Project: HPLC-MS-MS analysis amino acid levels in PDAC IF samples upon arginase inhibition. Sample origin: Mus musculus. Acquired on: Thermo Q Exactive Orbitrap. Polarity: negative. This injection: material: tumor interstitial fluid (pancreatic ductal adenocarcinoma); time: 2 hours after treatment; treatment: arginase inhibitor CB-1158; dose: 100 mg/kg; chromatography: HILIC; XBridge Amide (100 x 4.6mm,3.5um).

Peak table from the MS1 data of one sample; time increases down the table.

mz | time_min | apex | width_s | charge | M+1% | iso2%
426.878 | 9.03 | 1.4e5 | 9 | - | - | -
475.035 | 9.03 | 1.3e5 | 9 | - | - | -
310.935 | 9.03 | 1.3e5 | 10 | - | - | -
408.912 | 9.03 | 1.3e5 | 9 | - | - | -
168.078 | 9.03 | 1.3e5 | 14 | - | - | -
276.079 | 9.03 | 1.2e5 | 13 | - | - | -
444.033 | 9.03 | 1.1e5 | 13 | - | - | -
97.977 | 9.03 | 1.1e5 | 13 | - | - | -
284.978 | 9.03 | 1.1e5 | 9 | - | - | -
330.898 | 9.03 | 9.4e4 | 11 | - | - | -
172.986 | 9.03 | 9.2e4 | 11 | - | - | -
454.919 | 9.03 | 8.0e4 | 6 | - | - | -
314.980 | 9.03 | 7.7e4 | 17 | - | - | -
438.905 | 9.03 | 7.4e4 | 7 | - | - | -
201.017 | 9.03 | 6.8e4 | 10 | - | - | -
349.967 | 9.03 | 6.6e4 | 11 | - | - | -
439.086 | 9.03 | 6.2e4 | 9 | - | - | -
428.876 | 9.03 | 5.7e4 | 7 | - | - | -
495.943 | 9.03 | 5.2e4 | 7 | - | - | -
374.056 | 9.03 | 4.6e4 | 7 | - | - | -
338.930 | 9.06 | 5.7e5 | 9 | 1 | 9 | 23
240.952 | 9.06 | 3.3e5 | 11 | - | - | -
157.911 | 9.06 | 1.3e5 | 9 | - | - | -
156.583 | 9.06 | 1.3e5 | 9 | - | - | -
230.924 | 9.06 | 1.2e5 | 10 | - | - | -
366.961 | 9.06 | 7.4e4 | 7 | - | - | -
382.956 | 9.06 | 7.2e4 | 9 | - | - | -
499.108 | 9.06 | 6.9e4 | 9 | - | - | -
412.958 | 9.06 | 5.4e4 | 14 | - | - | -
258.964 | 9.06 | 4.2e4 | 7 | - | - | -
401.131 | 9.08 | 7.4e5 | 14 | - | - | -
359.086 | 9.08 | 4.3e5 | 10 | - | - | -
186.038 | 9.08 | 3.8e5 | 13 | - | - | -
157.198 | 9.08 | 3.1e5 | 11 | - | - | -
457.063 | 9.08 | 2.7e5 | 9 | - | - | -
420.933 | 9.08 | 2.3e5 | 10 | - | - | -
156.783 | 9.08 | 1.9e5 | 13 | - | - | -
213.049 | 9.08 | 1.6e5 | 10 | - | - | -
268.984 | 9.08 | 1.6e5 | 9 | - | - | -
96.970 | 9.08 | 1.6e5 | 21 | - | - | -
157.399 | 9.08 | 1.4e5 | 14 | - | - | -
156.079 | 9.08 | 1.4e5 | 9 | - | - | -
410.904 | 9.08 | 1.4e5 | 9 | - | - | -
342.113 | 9.08 | 1.3e5 | 11 | - | - | -
392.938 | 9.08 | 9.4e4 | 6 | - | - | -
251.989 | 9.08 | 9.2e4 | 19 | - | - | -
162.049 | 9.08 | 8.2e4 | 11 | - | - | -
266.968 | 9.08 | 7.7e4 | 9 | - | - | -
94.030 | 9.08 | 3.4e4 | 16 | - | - | -
322.956 | 9.10 | 4.8e5 | 10 | - | - | -
190.046 | 9.10 | 3.9e5 | 10 | - | - | -
157.004 | 9.10 | 1.9e5 | 11 | - | - | -
312.927 | 9.10 | 1.9e5 | 7 | - | - | -
441.089 | 9.10 | 1.4e5 | 7 | - | - | -
294.961 | 9.10 | 1.3e5 | 9 | - | - | -
256.092 | 9.10 | 8.5e4 | 9 | - | - | -
314.924 | 9.10 | 6.6e4 | 7 | - | - | -
168.991 | 9.13 | 3.0e5 | 13 | - | - | -
376.964 | 9.13 | 1.5e5 | 7 | - | - | -
69.009 | 9.13 | 8.3e4 | 72 | - | - | -
89.048 | 9.13 | 5.7e4 | 9 | - | - | -
341.109 | 9.15 | 9.1e5 | 14 | - | - | -
141.193 | 9.15 | 6.1e5 | 7 | - | - | -
224.978 | 9.15 | 5.5e5 | 10 | - | - | -
404.959 | 9.15 | 5.1e5 | 9 | - | - | -
140.840 | 9.15 | 5.0e5 | 6 | - | - | -
245.077 | 9.15 | 3.2e5 | 21 | - | - | -
343.112 | 9.15 | 3.0e5 | 9 | - | - | -
483.134 | 9.15 | 3.0e5 | 10 | - | - | -
221.067 | 9.15 | 2.8e5 | 13 | - | - | -
236.065 | 9.15 | 2.8e5 | 18 | - | - | -
360.990 | 9.15 | 2.4e5 | 16 | - | - | -
253.009 | 9.15 | 2.0e5 | 13 | - | - | -
458.967 | 9.15 | 1.4e5 | 7 | - | - | -
366.982 | 9.15 | 5.1e4 | 7 | - | - | -
170.044 | 9.18 | 5.5e5 | 58 | - | - | -
378.956 | 9.18 | 5.1e5 | 7 | - | - | -
296.953 | 9.18 | 4.3e5 | 7 | - | - | -
156.028 | 9.18 | 3.4e5 | 23 | - | - | -
460.959 | 9.18 | 2.4e5 | 17 | - | - | -
486.962 | 9.18 | 2.4e5 | 9 | - | - | -
394.930 | 9.18 | 2.2e5 | 6 | - | - | -
185.043 | 9.18 | 2.2e5 | 43 | - | - | -
380.953 | 9.18 | 2.1e5 | 4 | - | - | -
157.011 | 9.18 | 2.1e5 | 27 | - | - | -
351.008 | 9.18 | 1.9e5 | 7 | - | - | -
476.933 | 9.18 | 1.6e5 | 7 | - | - | -
423.113 | 9.18 | 1.5e5 | 11 | - | - | -
298.950 | 9.18 | 1.4e5 | 9 | - | - | -
402.134 | 9.18 | 1.4e5 | 17 | - | - | -
269.005 | 9.18 | 1.1e5 | 17 | - | - | -
350.987 | 9.18 | 1.1e5 | 6 | - | - | -
80.251 | 9.18 | 5.9e4 | 7 | - | - | -
92.026 | 9.18 | 5.9e4 | 13 | - | - | -
327.080 | 9.18 | 5.4e4 | 9 | - | - | -
343.054 | 9.18 | 5.1e4 | 10 | - | - | -
82.003 | 9.20 | 3.4e5 | 17 | - | - | -
250.994 | 9.20 | 2.0e5 | 9 | - | - | -
278.987 | 9.20 | 1.9e5 | 13 | - | - | -
323.029 | 9.20 | 1.7e5 | 16 | - | - | -
